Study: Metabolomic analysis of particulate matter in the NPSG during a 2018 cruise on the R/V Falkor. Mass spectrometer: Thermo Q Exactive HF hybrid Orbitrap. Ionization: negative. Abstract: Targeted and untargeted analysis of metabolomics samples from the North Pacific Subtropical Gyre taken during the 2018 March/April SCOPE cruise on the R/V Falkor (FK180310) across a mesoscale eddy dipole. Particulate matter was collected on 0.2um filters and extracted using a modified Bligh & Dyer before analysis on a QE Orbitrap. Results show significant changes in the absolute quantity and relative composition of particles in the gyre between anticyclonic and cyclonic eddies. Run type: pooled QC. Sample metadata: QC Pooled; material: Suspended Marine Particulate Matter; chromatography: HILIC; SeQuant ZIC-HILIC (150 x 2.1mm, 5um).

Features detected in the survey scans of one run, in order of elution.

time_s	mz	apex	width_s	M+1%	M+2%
410	149.046	1.2e5	8	-	-
410	319.140	1.1e5	8	-	-
410	345.156	1.0e5	10	-	-
410	239.140	9.9e4	8	-	-
410	190.974	9.4e4	7	-	-
411	111.044	1.4e5	19	-	-
411	299.150	1.3e5	10	-	-
411	363.167	1.1e5	15	-	-
411	199.061	6.2e4	6	-	-
412	143.071	3.7e5	89	-	-
412	147.066	2.2e5	19	-	-
412	235.082	1.8e5	126	-	-
412	191.092	1.3e5	21	-	-
412	117.018	8.8e4	15	-	-
413	65.997	3.1e5	9	-	-
413	133.051	2.2e5	12	-	-
413	95.024	2.0e5	9	-	-
413	138.066	2.0e5	27	-	-
413	60.975	1.9e5	11	-	-
413	96.008	7.9e4	5	-	-
413	134.071	7.7e4	7	-	-
414	61.009	1.8e5	18	-	-
414	124.998	1.1e5	9	-	-
414	389.183	1.1e5	11	-	-
414	194.905	1.0e5	10	-	-
415	151.025	1.2e5	16	-	-
415	125.060	1.0e5	24	-	-
416	186.078	2.2e5	10	-	-
416	122.060	1.1e5	5	-	-
417	161.045	3.4e5	90	-	-
417	105.935	1.8e5	27	-	-
417	156.942	1.8e5	30	-	-
418	172.957	5.6e5	104	-	-
418	118.040	3.5e5	5	-	-
418	206.075	1.1e5	7	-	-
419	60.870	5.9e5	10	-	-
419	215.129	1.3e5	17	-	-
419	125.899	1.2e5	15	-	-
420	60.957	2.9e5	15	-	-
420	189.077	2.4e5	70	-	-
420	165.019	2.2e5	39	-	-
420	200.173	1.2e5	15	-	-
421	61.017	3.3e5	11	-	-
421	124.121	1.3e5	14	-	-
422	227.092	1.1e5	12	-	-
423	60.870	5.8e5	7	-	-
423	61.003	2.1e5	7	-	-
424	142.962	1.1e5	14	-	-
425	172.976	1.9e5	68	-	-
425	257.140	1.4e5	36	-	-
427	61.036	2.8e5	24	-	-
427	157.086	1.4e5	8	-	-
427	227.447	1.3e5	10	-	-
428	186.078	1.6e5	14	-	-
428	275.151	1.4e5	28	-	-
428	290.133	1.1e5	11	-	-
429	87.044	4.1e5	66	-	-
429	227.443	2.1e5	35	-	-
429	138.066	2.0e5	6	-	-
429	137.035	1.1e5	5	-	-
430	219.175	2.8e5	26	-	-
431	61.009	1.8e5	19	-	-
431	61.004	1.8e5	13	-	-
431	116.019	1.3e5	7	-	-
431	111.044	1.3e5	9	-	-
431	303.145	1.1e5	8	-	-
433	61.005	1.3e5	5	-	-
434	60.979	1.8e5	26	-	-
435	92.024	3.0e5	10	-	-
435	65.013	2.9e5	6	-	-
435	68.013	2.5e5	9	-	-
435	150.067	2.3e5	6	-	-
435	107.024	2.1e5	10	-	-
435	122.035	1.9e5	11	-	-
435	125.035	1.6e5	6	-	-
435	74.024	1.4e5	12	-	-
435	190.974	1.3e5	17	-	-
435	99.019	1.2e5	5	-	-
435	158.008	1.1e5	5	-	-
435	169.086	1.1e5	5	-	-
436	124.051	2.2e5	10	-	-
436	110.035	1.5e5	11	-	-
437	171.847	2.0e5	37	-	-
437	227.129	1.8e5	17	-	-
438	227.446	1.9e5	5	-	-
438	332.860	1.3e5	15	-	-
438	183.067	9.1e4	5	-	-
439	307.678	2.5e5	36	-	-
439	155.001	1.8e5	20	-	-
440	120.056	4.3e5	5	-	-
440	118.040	3.4e5	15	-	-
440	105.045	3.3e5	19	-	-
440	171.067	2.7e5	8	-	-
440	131.035	2.6e5	13	-	-
440	117.055	1.0e5	22	-	-
440	91.029	5.3e5	8	-	-
440	148.051	3.0e5	12	-	-
440	133.051	2.5e5	7	-	-
440	60.974	1.9e5	23	-	-
440	226.761	1.5e5	17	-	-
440	137.940	9.4e4	5	-	-
441	249.098	1.1e5	10	-	-
441	138.019	1.1e5	5	-	-
442	257.103	1.2e5	51	-	-
444	61.027	3.0e5	10	-	-
444	293.176	1.6e5	13	-	-
444	298.686	1.5e5	26	-	-
444	114.019	1.3e5	30	-	-
445	299.686	5.2e5	35	-	-
445	61.018	3.5e5	4	-	-
445	131.035	2.0e5	6	-	-
445	191.093	1.3e5	15	-	-
446	60.947	2.8e5	85	-	-
446	263.114	2.7e5	83	-	-
447	101.035	2.4e5	33	-	-
448	394.818	2.2e5	26	-	-
448	178.844	1.5e5	30	-	-
449	264.737	4.8e5	12	-	-
449	94.913	4.1e5	5	-	-
450	262.739	4.7e5	13	-	-
450	61.009	1.7e5	51	-	-
450	165.019	1.3e5	16	-	-
450	305.125	1.1e5	12	-	-
450	347.172	9.6e4	11	-	-
450	306.679	3.7e5	41	-	-
450	266.735	2.4e5	12	-	-
450	260.741	1.9e5	8	-	-
451	162.840	1.6e5	18	-	-
451	96.969	1.3e5	11	-	-
452	169.849	6.0e5	35	-	-
452	167.851	4.4e5	35	-	-
452	134.981	2.6e5	36	-	-
452	227.445	2.5e5	21	-	-
453	172.976	1.4e5	17	-	-
453	261.098	9.4e4	7	-	-
454	61.017	2.2e5	8	-	-
454	156.000	1.8e5	33	-	-
455	304.681	4.9e5	41	-	-
455	82.029	3.0e5	5	-	-
455	65.013	2.7e5	11	-	-
455	107.024	2.5e5	7	-	-
455	158.844	2.2e5	6	-	-
455	107.043	1.8e5	13	-	-
455	190.974	1.3e5	37	-	-
456	229.145	1.1e5	15	-	-
456	158.008	9.9e4	15	-	-
456	80.902	9.3e4	7	-	-
457	60.975	1.7e5	17	-	-
457	315.146	9.5e4	10	-	-
458	96.911	2.4e5	22	-	-
458	74.024	1.0e5	14	-	-
459	390.822	4.7e5	31	-	-
459	308.677	1.8e5	41	-	-
459	185.154	1.4e5	29	-	-
460	254.882	4.7e5	58	-	-
460	61.027	2.5e5	14	-	-
460	293.177	1.5e5	15	-	-
460	60.016	1.8e5	88	-	-
460	206.075	1.3e5	9	-	-
461	203.056	8.6e4	5	-	-
462	302.683	3.3e5	41	-	-
462	156.942	2.2e5	13	-	-
462	296.689	1.7e5	19	-	-
463	61.036	2.4e5	64	-	-
463	61.005	1.4e5	17	-	-
463	332.860	1.2e5	11	-	-
463	249.099	1.1e5	10	-	-
464	65.997	2.1e5	32	-	-
465	224.763	4.5e5	41	-	-
465	252.884	3.6e5	58	-	-
465	134.960	3.0e5	38	-	-
465	125.899	1.2e5	10	-	-
466	60.870	5.4e5	11	-	-
466	348.870	1.9e5	10	-	-
466	119.034	1.7e5	77	-	-
466	117.055	1.1e5	32	-	-
466	96.008	7.7e4	5	-	-
467	133.984	2.5e5	49	-	-
467	148.961	2.3e5	43	-	-
467	60.979	1.9e5	14	-	-
467	300.685	1.7e5	39	-	-
467	165.019	1.4e5	10	-	-
467	113.060	1.2e5	12	-	-
467	335.172	1.1e5	34	-	-
467	137.035	8.5e4	6	-	-
468	99.019	1.2e5	30	-	-
468	157.086	1.1e5	25	-	-
468	143.920	8.1e4	6	-	-
469	222.765	6.1e5	41	-	-
469	257.734	6.0e5	12	-	-
469	259.732	4.8e5	12	-	-
469	123.901	2.9e5	21	-	-
469	227.442	2.2e5	16	-	-
469	346.872	2.1e5	10	-	-
469	123.055	2.0e5	10	-	-
469	255.736	1.7e5	15	-	-
469	186.078	1.3e5	12	-	-
469	305.125	9.9e4	16	-	-
470	220.767	2.7e5	33	-	-
470	101.023	1.9e5	44	-	-
470	271.119	1.7e5	33	-	-
470	155.001	1.3e5	25	-	-
470	127.075	7.0e4	5	-	-
471	60.870	5.4e5	5	-	-
471	258.733	1.2e5	18	-	-
471	260.731	1.2e5	15	-	-
472	261.730	1.8e5	15	-	-
472	253.093	1.4e5	10	-	-
473	107.024	1.9e5	21	-	-
474	158.844	1.5e5	23	-	-
475	180.812	2.9e5	22	-	-
475	227.445	1.9e5	9	-	-
475	128.034	1.3e5	36	-	-
475	83.049	1.2e5	45	-	-
475	61.009	1.2e5	10	-	-
475	262.729	1.1e5	10	-	-
476	213.784	3.5e5	13	-	-
476	215.781	1.9e5	15	-	-
476	235.119	1.4e5	5	-	-
476	229.108	1.2e5	40	-	-
476	113.060	1.2e5	22	-	-
476	136.891	1.0e5	13	-	-
476	132.951	7.7e4	12	-	-
477	178.815	5.9e5	18	-	-
477	60.967	4.2e5	8	-	-
477	176.817	3.6e5	18	-	-
477	131.035	2.3e5	5	-	-
477	114.019	1.1e5	34	-	-
477	138.019	1.1e5	14	-	-
477	158.008	8.3e4	19	-	-
478	65.013	4.8e5	5	-	-
478	92.024	3.5e5	10	-	-
478	110.035	2.4e5	9	-	-
478	93.008	2.1e5	5	-	-
478	108.019	1.5e5	5	-	-
478	95.024	1.5e5	15	-	-
478	111.055	1.1e5	10	-	-
478	111.044	1.1e5	21	-	-
479	61.027	2.0e5	22	-	-
479	211.786	1.9e5	13	-	-
479	125.899	8.0e4	20	-	-
479	199.097	7.6e4	7	-	-
480	216.780	1.3e5	7	-	-
481	214.783	1.1e5	10	-	-
481	249.098	7.1e4	8	-	-
481	217.779	6.6e4	7	-	-
481	262.739	2.2e5	16	-	-
481	227.129	7.8e4	6	-	-
482	264.737	2.1e5	15	-	-
482	137.035	1.3e5	21	-	-
482	241.108	9.2e4	36	-	-
482	116.928	6.4e4	5	-	-
483	60.967	6.1e5	15	-	-
483	118.040	4.8e5	4	-	-
483	130.040	4.5e5	4	-	-
483	157.051	4.4e5	5	-	-
483	171.067	4.3e5	4	-	-
483	121.051	4.2e5	8	-	-
483	120.056	3.7e5	4	-	-
483	105.045	3.4e5	4	-	-
483	136.877	3.2e5	23	-	-
483	133.051	3.1e5	5	-	-
483	186.078	2.6e5	7	-	-
483	74.961	2.4e5	27	-	-
483	198.078	2.2e5	10	-	-
483	162.067	1.6e5	6	-	-
483	172.062	1.3e5	18	-	-
483	137.940	9.4e4	8	-	-
483	293.177	9.0e4	32	-	-
484	376.867	1.2e5	18	-	-
484	332.860	9.1e4	9	-	-
484	229.144	7.6e4	7	-	-
485	134.894	2.4e5	30	-	-
485	150.950	2.3e5	38	-	-
485	266.735	7.7e4	5	-	-
486	169.833	4.1e5	33	-	-
486	193.072	8.6e4	9	-	-
487	220.787	6.1e5	20	12	37
487	91.029	4.8e5	18	-	-
487	216.791	3.9e5	19	-	-
487	131.035	3.4e5	5	-	-
487	118.040	2.3e5	6	-	-
487	61.027	1.7e5	5	-	-
487	147.067	1.6e5	12	-	-
487	219.790	1.2e5	14	-	-
487	168.836	9.5e4	22	-	-
487	111.019	9.0e4	19	-	-
487	138.859	8.4e4	37	-	-
487	288.910	7.8e4	28	-	-
487	219.124	6.8e4	7	-	-
488	167.836	3.5e5	31	-	-
488	163.062	2.9e5	8	-	-
488	148.051	2.8e5	5	-	-
488	136.051	2.4e5	19	-	-
488	107.043	2.3e5	5	-	-
488	122.035	2.3e5	9	-	-
488	124.051	1.7e5	21	-	-
488	125.035	1.1e5	27	-	-
488	61.010	9.9e4	31	-	-
488	335.172	9.8e4	5	-	-
490	178.833	3.3e5	21	-	-
490	374.869	1.2e5	15	-	-
490	156.873	1.1e5	28	-	-
490	165.019	8.7e4	15	-	-
490	358.856	7.7e4	6	-	-
491	140.872	1.4e5	23	-	-
491	347.172	1.1e5	6	-	-
491	199.097	7.3e4	8	-	-
491	80.011	7.2e4	5	-	-
491	61.998	1.1e5	5	-	-
491	154.875	8.9e4	17	-	-
491	261.099	7.8e4	13	-	-
492	171.831	2.1e5	29	-	-
492	230.904	8.3e4	21	-	-
492	61.005	7.3e4	9	-	-
492	275.151	6.4e4	9	-	-
493	136.862	4.7e5	63	-	-
493	138.875	3.9e5	25	-	-
493	175.840	3.4e5	19	-	-
493	170.833	1.5e5	7	-	-
493	172.957	1.1e5	46	-	-
494	208.934	5.4e5	33	-	-
494	232.925	1.5e5	44	-	-
494	152.947	1.3e5	39	-	-
494	150.886	9.1e4	10	-	-
494	123.019	6.6e4	7	-	-
495	60.870	3.2e5	8	-	-
495	210.931	2.1e5	28	-	-
495	177.837	1.9e5	16	-	-
495	286.913	1.6e5	39	-	-
496	270.760	1.6e5	17	-	-
496	257.939	1.2e5	36	-	-
496	196.064	6.7e4	22	-	-
496	111.055	6.5e4	13	-	-
496	227.129	6.2e4	20	-	-
497	61.002	2.7e5	7	-	-
497	225.813	9.0e4	17	-	-
497	266.765	7.0e4	7	-	-
498	222.815	2.7e5	17	-	-
498	190.877	1.5e5	41	-	-
498	110.933	1.2e5	43	-	-
498	137.940	9.2e4	30	-	-
498	314.710	6.6e4	11	-	-
499	93.960	2.4e5	46	-	-
499	268.762	1.8e5	14	-	-
499	272.757	1.1e5	17	-	-
499	138.019	7.5e4	37	-	-
499	247.083	6.3e4	14	-	-
500	224.812	5.2e5	20	-	-
500	108.936	2.4e5	55	-	-
500	311.913	1.2e5	34	-	-
500	307.140	1.1e5	45	-	-
500	336.899	1.0e5	30	-	-
500	189.880	7.7e4	24	-	-
501	94.956	5.8e5	47	-	-
501	228.806	1.8e5	17	-	-
502	172.910	8.0e4	50	-	-
502	60.979	6.6e4	10	-	-
502	60.870	3.2e5	6	-	-
502	96.953	1.0e5	31	-	-
502	329.923	9.9e4	23	-	-
502	111.019	8.8e4	26	-	-
502	284.768	8.7e4	19	-	-
502	136.891	8.6e4	12	-	-
502	223.816	8.2e4	16	-	-
503	226.809	3.4e5	25	-	-
503	227.810	9.7e4	18	-	-
503	257.104	7.0e4	33	-	-
503	207.847	6.4e4	12	-	-
504	60.870	2.5e5	5	-	-
504	61.017	2.3e5	5	-	-
504	199.097	6.4e4	24	-	-
505	312.909	5.7e5	26	24	-
505	212.862	1.5e5	35	-	-
505	95.024	1.2e5	28	-	-
505	169.917	1.2e5	17	-	-
505	149.046	9.0e4	9	-	-
505	99.019	8.5e4	19	-	-
505	155.001	7.5e4	32	-	-
505	216.856	7.4e4	39	-	-
505	94.004	6.7e4	9	-	-
506	330.920	4.2e5	31	21	-
506	214.859	1.4e5	42	-	-
506	282.771	9.2e4	12	-	-
506	184.007	7.1e4	11	-	-
507	184.894	9.4e4	40	-	-
507	234.931	8.8e4	22	-	-
507	60.974	8.2e4	6	-	-
507	254.939	8.2e4	14	-	-
507	95.957	7.2e4	43	-	-
508	60.983	4.3e5	17	-	-
508	170.881	9.6e4	35	-	-
508	172.028	6.0e4	30	-	-
510	197.958	1.3e5	34	-	-
510	257.925	9.8e4	28	-	-
510	227.443	9.0e4	30	-	-
510	169.086	6.0e4	6	-	-
511	126.903	5.8e5	21	-	-
512	128.900	4.4e5	49	-	-
512	258.921	3.0e5	40	-	-
